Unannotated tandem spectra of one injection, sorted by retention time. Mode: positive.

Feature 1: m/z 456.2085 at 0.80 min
> 90.0448 8
> 97.0257 14
> 129.1164 10
> 145.0483 14
> 210.1128 27
> 212.1328 22
> 213.1171 9
> 230.1424 34
> 231.1411 16
> 248.1490 24
> 258.1374 31
> 276.1446 66
> 277.1536 9
> 291.0780 11
> 392.1972 12
> 420.1833 10
> 438.2003 100
> 456.2076 56

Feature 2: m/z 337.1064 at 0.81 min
> 97.0287 11
> 123.0519 11
> 164.9869 9
> 216.9802 16
> 244.9469 16
> 246.0942 10
> 259.0371 9
> 273.2417 8
> 292.0801 11
> 320.1235 8
> 321.1409 8
> 335.0851 6
> 335.1265 9
> 337.1082 100

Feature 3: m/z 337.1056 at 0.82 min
> 97.0263 14
> 149.0182 8
> 188.0990 16
> 190.9700 6
> 208.0845 7
> 216.9788 6
> 220.0170 8
> 261.0183 7
> 263.0008 6
> 264.8752 18
> 281.0500 6
> 284.9245 6
> 307.9563 8
> 316.0323 5
> 335.0923 13
> 337.1028 100

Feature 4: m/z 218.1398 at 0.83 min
> 85.0271 27
> 87.1022 7
> 130.0469 6
> 147.0327 9
> 150.9928 11
> 157.0723 10
> 159.0664 13
> 175.9590 4
> 184.9196 5
> 195.0331 10
> 199.0060 6
> 207.0171 8
> 209.2198 11
> 218.1371 100

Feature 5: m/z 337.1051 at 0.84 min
> 112.9747 10
> 128.1487 8
> 133.9772 11
> 151.0071 10
> 158.0651 9
> 173.9501 8
> 173.9933 15
> 175.0251 8
> 176.9726 8
> 180.0669 11
> 203.0484 9
> 227.0341 7
> 228.9741 7
> 242.9840 10
> 311.1877 13
> 335.0753 9
> 335.1820 13
> 337.1038 100

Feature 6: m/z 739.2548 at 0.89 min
> 85.0156 13
> 127.0370 20
> 145.0533 100
> 163.0588 58
> 268.0113 13
> 293.0475 10
> 307.9933 12
> 325.1108 90
> 326.1171 14
> 337.8742 11
> 357.0538 11
> 365.1083 12
> 394.0515 12
> 476.4489 12
> 487.1575 15
> 644.0196 27
> 647.5417 12
> 649.2107 17

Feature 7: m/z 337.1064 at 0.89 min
> 97.0226 12
> 113.0375 4
> 133.0526 7
> 143.0286 4
> 164.9807 3
> 205.0674 8
> 207.0833 5
> 213.0383 5
> 223.1535 5
> 227.0265 4
> 290.0998 6
> 310.0035 5
> 318.1045 7
> 319.0223 6
> 320.2905 6
> 331.2212 4
> 335.0819 4
> 337.1091 100

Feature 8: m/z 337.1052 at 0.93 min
> 97.0284 8
> 110.9748 9
> 170.9188 13
> 189.0322 13
> 192.9999 7
> 199.9161 8
> 205.0740 11
> 250.0311 12
> 270.0086 12
> 290.9979 17
> 292.0106 16
> 295.1666 7
> 308.0136 8
> 335.1567 11
> 337.1011 100

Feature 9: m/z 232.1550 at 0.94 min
> 85.0255 18
> 113.0580 11
> 143.0099 8
> 163.9420 3
> 163.9534 6
> 173.0724 10
> 175.0391 11
> 178.1546 5
> 182.0325 5
> 208.0611 3
> 213.0407 4
> 220.0713 8
> 232.1570 100

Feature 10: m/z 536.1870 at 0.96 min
> 136.0603 39
> 137.0153 5
> 137.0459 100
> 267.8909 4
> 268.1053 86
> 269.0936 19
> 270.0943 9
> 290.0625 6
> 327.1131 6
> 338.0229 4
> 359.0169 4
> 363.0805 4
> 364.9109 4
> 446.9572 5
> 473.1035 5
> 476.0110 8
> 514.1572 6
> 534.2150 4

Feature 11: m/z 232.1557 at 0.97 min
> 85.0113 4
> 85.0271 18
> 86.0314 6
> 116.9611 3
> 140.0691 6
> 141.0607 5
> 144.1050 5
> 144.9592 8
> 162.9933 7
> 173.0871 14
> 181.0435 4
> 186.9582 5
> 207.0138 4
> 207.9619 5
> 208.9443 5
> 225.9773 6
> 232.1572 100

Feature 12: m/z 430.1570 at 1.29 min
> 92.0238 5
> 97.0305 5
> 127.0310 6
> 136.0599 80
> 137.0472 82
> 138.0431 7
> 199.1105 4
> 207.0154 5
> 259.0502 5
> 267.9647 5
> 268.1061 13
> 282.0113 5
> 340.3064 5
> 366.1319 6
> 371.1615 5
> 388.1994 5
> 428.0091 5
> 430.1532 100

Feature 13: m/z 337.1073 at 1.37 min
> 120.0811 5
> 136.0636 6
> 152.0594 7
> 201.1617 6
> 205.0566 16
> 208.0587 9
> 215.0629 6
> 217.9062 4
> 231.9677 7
> 235.9991 6
> 238.9951 5
> 271.7666 9
> 277.2090 5
> 291.0406 6
> 335.2228 6
> 337.1040 100

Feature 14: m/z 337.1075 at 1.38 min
> 112.1070 7
> 147.8570 7
> 168.0483 13
> 174.0240 9
> 186.0654 7
> 188.0931 10
> 205.0417 6
> 206.0665 7
> 213.9801 14
> 214.7480 8
> 242.9089 7
> 263.0019 11
> 272.8921 10
> 308.0208 11
> 312.0608 8
> 321.1504 8
> 332.8560 11
> 337.1060 100

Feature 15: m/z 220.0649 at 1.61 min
> 86.0298 8
> 90.0535 12
> 131.0154 6
> 142.0322 25
> 146.0276 14
> 149.0127 7
> 156.0883 8
> 160.0316 7
> 186.0880 10
> 188.0439 9
> 190.9660 5
> 192.9971 7
> 202.1025 13
> 203.0352 5
> 204.1153 7
> 210.0007 6
> 211.0170 5
> 220.0648 100

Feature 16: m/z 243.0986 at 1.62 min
> 99.0397 13
> 127.0506 100
> 136.0425 11
> 149.0199 8
> 161.0040 10
> 166.9424 10
> 178.0499 8
> 183.0985 9
> 193.0061 11
> 207.0480 14
> 210.0547 11
> 213.0062 13
> 218.1505 9
> 224.0856 9
> 226.1654 11
> 228.0708 11
> 228.1365 11
> 243.0966 12

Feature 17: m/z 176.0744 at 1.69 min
> 76.0149 6
> 87.0246 5
> 102.0440 5
> 120.0132 5
> 122.0594 6
> 125.0017 5
> 125.0199 6
> 132.1004 5
> 133.9713 5
> 148.0435 8
> 149.0129 9
> 151.0518 6
> 153.0125 9
> 158.0028 5
> 159.0414 20
> 167.0256 7
> 169.0247 5
> 176.0727 100

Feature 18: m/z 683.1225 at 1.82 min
> 97.0280 9
> 112.0512 100
> 188.0711 7
> 219.9990 7
> 242.1034 7
> 325.1074 7
> 338.0825 8
> 419.9528 9
> 420.0855 7
> 453.0322 9
> 460.4876 8
> 487.4389 8
> 498.9384 9
> 532.0840 35
> 571.9656 8
> 606.6385 9
> 623.0470 9
> 683.1216 49

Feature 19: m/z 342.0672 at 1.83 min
> 94.0387 9
> 97.0287 27
> 112.0493 78
> 113.0545 8
> 136.0596 9
> 152.0349 12
> 152.0565 100
> 153.0607 12
> 181.0475 11
> 189.0069 9
> 198.9775 8
> 208.0719 8
> 214.0414 12
> 219.0213 9
> 240.9810 7
> 246.9483 8
> 250.9567 9
> 256.0022 8

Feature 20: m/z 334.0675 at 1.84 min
> 97.0296 14
> 112.0508 100
> 113.0515 8
> 136.0295 9
> 136.0621 52
> 149.0391 5
> 149.0611 35
> 163.8837 8
> 170.1705 5
> 189.0441 6
> 191.0136 6
> 205.0648 13
> 220.1004 9
> 232.9517 5
> 252.0973 6
> 262.8773 7
> 264.9968 7
> 316.1253 10

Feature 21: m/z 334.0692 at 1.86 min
> 95.0256 7
> 97.0269 23
> 111.1178 5
> 112.0508 100
> 115.0344 6
> 136.0607 92
> 149.0591 18
> 164.9665 7
> 173.0334 7
> 191.0225 10
> 242.0646 11
> 246.0724 5
> 253.0232 7
> 298.0093 8
> 298.1313 6
> 300.0779 5
> 309.0342 5
> 330.0569 9

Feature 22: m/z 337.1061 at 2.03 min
> 120.0786 7
> 167.0251 12
> 175.0381 10
> 179.0204 15
> 184.0952 10
> 188.0777 9
> 209.0220 10
> 239.0430 7
> 244.9964 10
> 249.0230 7
> 255.0039 9
> 265.9855 7
> 273.0367 9
> 289.0404 10
> 330.0531 10
> 331.2373 13
> 337.1073 100

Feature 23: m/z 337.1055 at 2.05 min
> 115.0842 6
> 131.0043 4
> 148.0443 5
> 152.0569 5
> 168.9630 5
> 208.9166 4
> 209.0174 7
> 238.1187 6
> 241.9585 6
> 263.0061 4
> 280.9742 7
> 288.1841 9
> 292.1281 5
> 294.0871 5
> 295.7675 7
> 335.1628 6
> 335.2540 7
> 337.1047 100

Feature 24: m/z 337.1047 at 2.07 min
> 131.0003 11
> 168.0650 7
> 205.0715 6
> 206.0682 10
> 231.8620 6
> 233.0378 14
> 236.0373 17
> 244.9176 7
> 257.0241 8
> 262.0126 5
> 263.9622 15
> 266.9258 4
> 281.1150 7
> 317.0021 6
> 335.2428 9
> 337.1020 100

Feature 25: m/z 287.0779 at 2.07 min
> 97.0277 20
> 112.0094 15
> 112.0495 100
> 120.0373 10
> 136.0620 100
> 137.0665 24
> 149.0130 9
> 151.0809 9
> 194.0017 24
> 204.0526 14
> 229.0473 12
> 232.0711 9
> 238.0692 9
> 242.0993 10
> 242.1990 12
> 252.1171 16
> 268.0550 12
> 285.2800 10

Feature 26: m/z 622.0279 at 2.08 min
> 128.0054 2
> 204.9751 2
> 245.9295 2
> 247.9317 2
> 289.9496 2
> 317.0005 1
> 331.9567 3
> 333.9513 2
> 349.9667 2
> 351.9580 2
> 393.9755 2
> 412.9813 2
> 413.9804 2
> 471.0486 1
> 477.9898 2
> 516.9218 1
> 540.0106 10
> 622.0270 100

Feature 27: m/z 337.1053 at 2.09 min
> 145.0613 5
> 159.0685 10
> 160.0804 9
> 169.0190 7
> 177.0111 6
> 189.0333 11
> 202.0159 8
> 205.0651 7
> 205.1042 9
> 233.0518 5
> 260.0195 6
> 303.0899 6
> 306.1717 13
> 308.1142 6
> 319.1341 5
> 320.1909 5
> 335.1961 7
> 337.1053 100

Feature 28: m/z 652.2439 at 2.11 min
> 97.0271 16
> 161.0683 12
> 244.1015 25
> 262.7840 12
> 264.1224 13
> 265.1371 18
> 310.1321 95
> 311.1547 16
> 337.1017 45
> 338.1100 13
> 343.0874 11
> 472.1514 14
> 472.1861 21
> 501.3914 13
> 511.0051 20
> 538.9949 12
> 634.2343 100
> 652.2537 44

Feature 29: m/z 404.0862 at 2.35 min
> 97.0307 9
> 136.0613 100
> 147.0611 10
> 151.9809 10
> 159.0575 17
> 163.0715 7
> 178.0686 9
> 189.0153 9
> 207.9948 8
> 243.1122 7
> 275.0566 9
> 279.0647 12
> 292.0954 10
> 341.0949 13
> 344.0891 8
> 348.0687 25
> 380.1332 35
> 404.0852 20

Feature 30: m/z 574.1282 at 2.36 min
> 97.0278 9
> 136.0621 100
> 137.0634 5
> 152.0553 4
> 169.1016 5
> 384.1125 6
> 396.0807 3
> 420.0367 5
> 429.5075 5
> 441.0699 3
> 446.9688 3
> 454.8978 3
> 466.0490 5
> 474.7489 4
> 511.5045 6
> 526.5034 17
> 527.0161 7
> 574.1309 34

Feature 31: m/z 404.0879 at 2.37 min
> 136.0621 100
> 146.0242 13
> 157.0454 14
> 200.0909 14
> 213.1241 12
> 235.7839 16
> 251.0606 14
> 261.1165 22
> 268.0762 16
> 278.0627 14
> 279.0613 18
> 280.0565 14
> 293.0611 13
> 341.0905 15
> 348.0779 28
> 357.1291 13
> 380.1306 31
> 404.0868 71

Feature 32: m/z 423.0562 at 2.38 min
> 118.0834 13
> 129.0227 10
> 136.0623 100
> 137.0667 8
> 196.8572 9
> 216.1059 9
> 226.0486 10
> 277.1203 8
> 332.4000 7
> 334.8942 12
> 347.9232 12
> 389.8166 10
> 397.0410 8
> 415.0689 18
> 416.0659 8
> 417.3044 9
> 421.1341 10
> 423.0618 14

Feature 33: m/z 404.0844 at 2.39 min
> 136.0626 100
> 137.0372 12
> 145.9891 18
> 149.0700 19
> 151.9784 20
> 152.0564 14
> 159.0630 11
> 171.1377 14
> 206.0605 12
> 210.1012 16
> 244.9569 12
> 256.1235 16
> 270.0406 13
> 278.0587 33
> 336.0418 14
> 348.0690 36
> 380.1324 24
> 382.1175 12

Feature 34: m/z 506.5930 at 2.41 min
> 97.0285 20
> 112.0508 100
> 113.0507 8
> 136.0184 7
> 136.0397 8
> 136.0647 39
> 152.0563 41
> 161.0312 8
> 191.0430 7
> 226.9668 6
> 280.0052 6
> 315.1382 10
> 330.0541 9
> 348.0667 9
> 418.0323 12
> 442.3685 7
> 444.0125 8
> 506.5876 11

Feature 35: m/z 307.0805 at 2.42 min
> 97.0284 7
> 98.0268 6
> 122.0293 13
> 130.0483 7
> 136.0616 35
> 152.0091 9
> 152.0585 100
> 153.0580 10
> 183.1049 7
> 186.0254 6
> 193.9845 7
> 194.0638 7
> 212.1326 9
> 221.0718 7
> 238.0128 7
> 254.0760 7
> 268.1041 10
> 305.2504 9

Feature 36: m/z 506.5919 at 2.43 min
> 95.0226 5
> 97.0308 15
> 107.0344 6
> 112.0506 54
> 113.0574 6
> 119.0337 10
> 135.0289 9
> 136.0624 100
> 147.1154 6
> 152.0564 54
> 258.1338 6
> 328.8986 7
> 348.0562 5
> 388.2078 5
> 451.0965 5
> 486.6709 6
> 504.7145 5
> 506.5963 5

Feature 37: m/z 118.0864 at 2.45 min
> 118.0595 6
> 118.0875 100
> 118.1236 11

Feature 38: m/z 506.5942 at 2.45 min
> 97.0305 10
> 112.0500 31
> 128.0419 6
> 135.0293 7
> 136.0627 40
> 152.0570 100
> 153.0564 18
> 160.0694 7
> 195.0121 8
> 307.0883 6
> 312.0456 10
> 312.1964 6
> 320.0640 8
> 416.9175 6
> 430.4054 6
> 431.0662 13
> 491.8701 7
> 506.5872 12

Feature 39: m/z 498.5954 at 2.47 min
> 112.0494 29
> 113.0318 7
> 113.0504 9
> 130.0497 7
> 135.9855 7
> 136.0637 100
> 152.0546 10
> 257.1579 7
> 330.0578 16
> 331.0572 7
> 363.7032 12
> 365.1984 8
> 398.7248 7
> 441.8273 7
> 472.7172 9
> 478.9919 9
> 482.5910 8
> 498.6019 8

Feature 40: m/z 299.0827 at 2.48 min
> 97.0265 22
> 135.0423 6
> 136.0620 100
> 137.0631 15
> 145.0877 8
> 147.0476 5
> 175.0772 8
> 182.9477 5
> 200.1082 6
> 231.1059 6
> 237.0836 5
> 240.1359 8
> 257.2509 7
> 258.2482 5
> 268.1114 6
> 272.1776 6
> 297.0886 6
> 297.1343 7

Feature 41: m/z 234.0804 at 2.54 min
> 87.0950 11
> 130.0492 25
> 130.0690 17
> 130.0899 16
> 140.9720 8
> 145.0297 36
> 147.0226 5
> 149.0192 9
> 156.0508 60
> 160.0400 14
> 164.9858 7
> 174.0825 11
> 188.0727 7
> 193.0113 15
> 217.0535 39
> 219.0473 8
> 222.9408 9
> 234.0823 100

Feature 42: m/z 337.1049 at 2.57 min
> 113.0236 11
> 121.0868 8
> 122.0278 12
> 141.1017 10
> 147.0731 8
> 165.0727 7
> 200.1005 9
> 205.0609 17
> 206.0799 10
> 240.0886 11
> 246.0866 10
> 292.0697 7
> 295.1940 12
> 302.0379 8
> 302.0831 10
> 307.0702 10
> 308.1411 11
> 337.1045 100

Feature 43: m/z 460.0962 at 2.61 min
> 97.0278 26
> 136.0634 79
> 137.0663 7
> 150.0730 8
> 152.0587 100
> 194.9067 7
> 213.1267 8
> 258.0377 7
> 261.1169 7
> 282.9174 7
> 284.0593 7
> 293.0909 7
> 298.1424 8
> 302.1184 8
> 313.1417 12
> 348.0605 7
> 369.1030 8
> 436.4867 14

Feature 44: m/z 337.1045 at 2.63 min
> 76.0259 11
> 98.9760 13
> 125.0674 12
> 136.0641 32
> 141.0324 13
> 152.0546 12
> 160.0411 11
> 160.9806 13
> 168.9872 13
> 247.0450 12
> 247.9937 12
> 272.9286 15
> 278.9667 13
> 283.1380 11
> 293.2023 17
> 320.0844 27
> 328.1599 13
> 337.1084 100

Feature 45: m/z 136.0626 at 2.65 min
> 84.9610 7
> 88.9523 7
> 119.0339 6
> 126.0275 8
> 136.0634 100

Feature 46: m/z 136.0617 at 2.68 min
> 116.9272 10
> 136.0617 100

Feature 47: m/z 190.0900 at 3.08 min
> 101.0442 36
> 112.0739 8
> 123.0384 10
> 131.9650 19
> 137.9897 9
> 139.9817 9
> 151.0372 12
> 158.9945 15
> 162.0572 7
> 166.9557 11
> 167.9769 10
> 173.0605 59
> 177.0099 9
> 188.0715 6
> 190.0937 100

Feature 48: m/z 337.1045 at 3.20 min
> 83.0857 13
> 120.0710 18
> 130.9911 16
> 162.0548 11
> 175.0408 12
> 175.1075 11
> 177.0027 15
> 213.1356 12
> 215.0103 14
> 239.0424 11
> 247.9961 13
> 272.9916 13
> 282.1547 16
> 301.1082 13
> 301.2010 12
> 335.0911 16
> 335.1288 16
> 337.1059 100

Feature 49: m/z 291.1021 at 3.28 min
> 92.0566 11
> 145.0335 15
> 147.0099 11
> 156.0511 44
> 163.0192 11
> 173.0805 10
> 184.0227 9
> 188.0970 17
> 200.0366 17
> 202.1292 11
> 229.0350 12
> 236.0472 11
> 242.0530 15
> 261.0750 13
> 264.1682 11
> 273.0945 18
> 281.1553 12
> 291.1001 100

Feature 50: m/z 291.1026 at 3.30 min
> 85.0255 18
> 128.0672 10
> 129.1004 13
> 139.0221 18
> 146.0613 10
> 156.0492 18
> 167.0175 10
> 173.0283 12
> 184.0420 17
> 200.0362 14
> 213.0525 9
> 217.1299 9
> 259.0780 13
> 275.1363 10
> 279.0738 10
> 281.1282 10
> 288.2454 12
> 291.1021 100

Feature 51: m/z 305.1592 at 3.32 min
> 76.0406 8
> 93.0417 6
> 116.0751 10
> 119.0498 6
> 120.0334 6
> 148.0427 8
> 156.0799 7
> 172.9542 6
> 178.9422 10
> 184.0773 6
> 222.9493 6
> 228.0412 11
> 231.0056 8
> 237.0671 9
> 274.8452 8
> 282.1206 6
> 287.0312 6
> 305.1563 100

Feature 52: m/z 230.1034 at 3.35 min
> 86.0965 9
> 96.0796 12
> 117.9589 14
> 124.0747 9
> 127.0333 10
> 143.1170 9
> 153.0720 11
> 153.9945 13
> 158.0778 9
> 167.0236 11
> 170.0788 19
> 176.0449 11
> 186.1677 13
> 211.1263 11
> 213.1190 14
> 221.0128 23
> 225.0359 14
> 230.1048 100

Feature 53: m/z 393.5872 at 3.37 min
> 136.0625 100
> 137.0655 20
> 150.0756 10
> 198.0669 9
> 200.0845 9
> 216.0744 9
> 243.0852 15
> 250.1270 8
> 311.1699 9
> 341.1181 13
> 345.0869 10
> 348.0750 34
> 359.1123 9
> 360.1407 11
> 373.1173 8
> 374.1439 8
> 375.4359 10
> 391.8532 9

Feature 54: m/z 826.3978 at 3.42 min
> 130.0498 14
> 169.0975 25
> 187.1067 27
> 199.0746 13
> 231.0985 11
> 240.1387 28
> 241.0780 40
> 258.1482 9
> 259.0936 33
> 330.1301 60
> 331.1404 10
> 401.1641 35
> 426.2383 57
> 498.2253 12
> 640.2928 100
> 641.2984 30
> 642.2935 11
> 826.4004 30

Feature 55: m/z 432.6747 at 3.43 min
> 199.0465 6
> 229.1164 7
> 240.0935 7
> 249.1452 6
> 268.0815 7
> 268.1136 8
> 290.1184 6
> 304.1327 12
> 313.1143 6
> 388.1496 8
> 388.6560 8
> 410.1654 8
> 421.2009 8
> 423.6714 9
> 424.8911 7
> 430.2748 8
> 430.7164 7
> 432.6762 100

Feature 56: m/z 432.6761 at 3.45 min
> 120.1054 14
> 130.1096 10
> 140.0939 11
> 173.1302 10
> 225.0538 11
> 300.1622 13
> 375.7530 11
> 389.1331 12
> 399.2188 13
> 414.1852 12
> 421.1833 18
> 423.7209 11
> 424.4527 11
> 425.0627 13
> 428.5076 12
> 429.8640 13
> 430.9352 10
> 432.6770 100

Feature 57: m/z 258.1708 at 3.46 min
> 85.0260 11
> 131.0040 6
> 139.0418 4
> 169.0846 4
> 184.9869 6
> 186.9853 7
> 199.0950 11
> 202.0590 4
> 203.0027 6
> 205.0381 5
> 212.0932 4
> 223.0540 10
> 227.0265 4
> 239.1387 4
> 247.0847 4
> 250.1379 5
> 254.9934 4
> 258.1721 100

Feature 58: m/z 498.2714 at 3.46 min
> 86.0967 100
> 129.1079 74
> 136.0639 52
> 157.1120 80
> 187.1440 46
> 197.0231 51
> 219.1402 46
> 227.0999 89
> 240.1353 39
> 311.1733 43
> 355.1431 39
> 418.1453 37
> 422.6922 49
> 438.2437 44
> 465.0447 47
> 496.2816 64
> 496.5886 93
> 498.2764 53

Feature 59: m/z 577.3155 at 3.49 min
> 84.0801 6
> 129.1037 6
> 178.1324 6
> 209.1393 9
> 221.0786 5
> 237.1327 7
> 484.7453 6
> 518.7765 7
> 527.0210 6
> 539.4047 6
> 573.7430 6
> 574.2609 6
> 574.7709 6
> 575.2858 9
> 575.3292 6
> 575.6320 6
> 575.8033 9
> 577.3155 100

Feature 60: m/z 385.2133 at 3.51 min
> 84.0431 66
> 88.0415 41
> 115.0865 38
> 118.0864 100
> 122.0246 37
> 129.1006 98
> 148.0615 63
> 155.1226 39
> 220.1045 49
> 237.1387 48
> 239.0602 37
> 271.1685 56
> 294.6763 94
> 296.1652 42
> 329.1732 57
> 344.2135 38
> 383.1735 47
> 383.2097 48

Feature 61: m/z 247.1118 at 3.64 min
> 86.0972 19
> 101.0375 12
> 110.0734 7
> 112.0384 7
> 116.0171 9
> 125.0590 8
> 128.9835 9
> 130.0489 8
> 132.0173 9
> 144.0102 7
> 144.0403 8
> 144.0866 27
> 162.0236 10
> 225.0527 8
> 230.0237 8
> 240.0654 12
> 241.0381 7
> 247.1140 100

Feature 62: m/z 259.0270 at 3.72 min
> 85.0247 15
> 86.0044 15
> 131.0023 25
> 132.0091 38
> 140.0540 11
> 151.0233 16
> 160.0464 14
> 167.0932 12
> 168.9724 11
> 175.0208 16
> 184.9919 26
> 196.0426 11
> 196.1024 16
> 215.0859 13
> 219.0202 10
> 223.0498 100
> 224.0735 14
> 233.1034 12

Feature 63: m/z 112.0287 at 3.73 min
> 86.0880 11
> 90.0151 11
> 93.0187 23
> 101.0167 9
> 103.0271 11
> 112.0281 100

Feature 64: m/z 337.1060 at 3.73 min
> 85.0275 5
> 122.0190 6
> 130.0658 5
> 139.1174 5
> 170.0607 6
> 177.0352 5
> 182.0832 6
> 200.1190 4
> 227.0418 6
> 247.0058 5
> 263.0082 10
> 281.8697 5
> 289.0779 6
> 292.0541 5
> 302.1736 7
> 329.1378 8
> 335.2531 4
> 337.1064 100

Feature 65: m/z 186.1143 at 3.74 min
> 115.0006 9
> 122.1000 10
> 135.9328 6
> 140.1086 46
> 141.1107 10
> 143.0540 11
> 145.9517 4
> 159.9646 4
> 168.0101 5
> 176.0769 10
> 176.9710 8
> 181.0115 5
> 181.1277 8
> 181.9521 9
> 186.1151 100

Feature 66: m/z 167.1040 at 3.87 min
> 84.9584 43
> 108.0511 11
> 125.9864 28
> 140.9498 8
> 143.9967 38
> 149.0924 5
> 162.0014 15
> 164.0045 8
> 167.1046 100

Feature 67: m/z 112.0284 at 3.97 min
> 93.0033 10
> 93.0188 11
> 99.0192 33
> 108.0169 11
> 112.0274 100

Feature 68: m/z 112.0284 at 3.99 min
> 84.0127 11
> 88.0235 13
> 90.0170 8
> 93.0196 26
> 110.0184 8
> 112.0282 100

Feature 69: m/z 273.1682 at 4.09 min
> 86.9960 11
> 125.0950 9
> 146.9641 5
> 154.9155 5
> 183.9548 5
> 200.0975 11
> 208.2213 8
> 209.0410 11
> 220.7640 10
> 236.0587 7
> 237.0224 10
> 253.0617 4
> 273.1660 100

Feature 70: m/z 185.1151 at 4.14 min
> 121.0304 9
> 121.0999 6
> 129.0716 7
> 131.0513 10
> 138.0234 13
> 140.1860 6
> 145.9535 7
> 161.9444 10
> 163.1167 5
> 179.9507 5
> 181.1277 15
> 185.1181 100

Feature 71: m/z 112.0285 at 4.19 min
> 75.0086 5
> 93.0207 18
> 108.0261 15
> 112.0284 100

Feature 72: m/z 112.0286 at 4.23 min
> 88.0187 14
> 88.9535 8
> 90.0020 7
> 93.0052 14
> 93.0201 58
> 99.0179 16
> 102.0254 16
> 106.0129 20
> 107.0154 13
> 112.0275 100

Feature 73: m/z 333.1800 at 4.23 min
> 116.0114 11
> 130.0684 18
> 145.0724 14
> 146.0309 19
> 149.0518 18
> 151.0720 14
> 162.0302 11
> 221.0007 13
> 273.1244 15
> 289.0670 15
> 290.1511 15
> 314.1131 15
> 315.1381 16
> 318.1608 17
> 331.0844 11
> 331.1255 12
> 331.1680 21
> 333.1833 100

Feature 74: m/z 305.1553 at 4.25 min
> 126.1291 11
> 127.1087 26
> 138.0437 12
> 147.0848 11
> 159.0855 100
> 165.1314 14
> 177.1182 13
> 179.0491 27
> 182.0474 12
> 186.0742 13
> 207.1316 10
> 236.0810 12
> 272.1377 11
> 284.1091 16
> 287.1423 59
> 288.1397 11
> 290.1421 24
> 303.1039 10

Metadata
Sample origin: Mus musculus
Acquired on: Bruker impact HD (Q-TOF)
Preparation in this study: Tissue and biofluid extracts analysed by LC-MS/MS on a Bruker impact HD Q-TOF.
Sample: material: fetal liver; treatment: poly(I:C) (maternal immune stimulation); time: embryonic day 17.5
Title: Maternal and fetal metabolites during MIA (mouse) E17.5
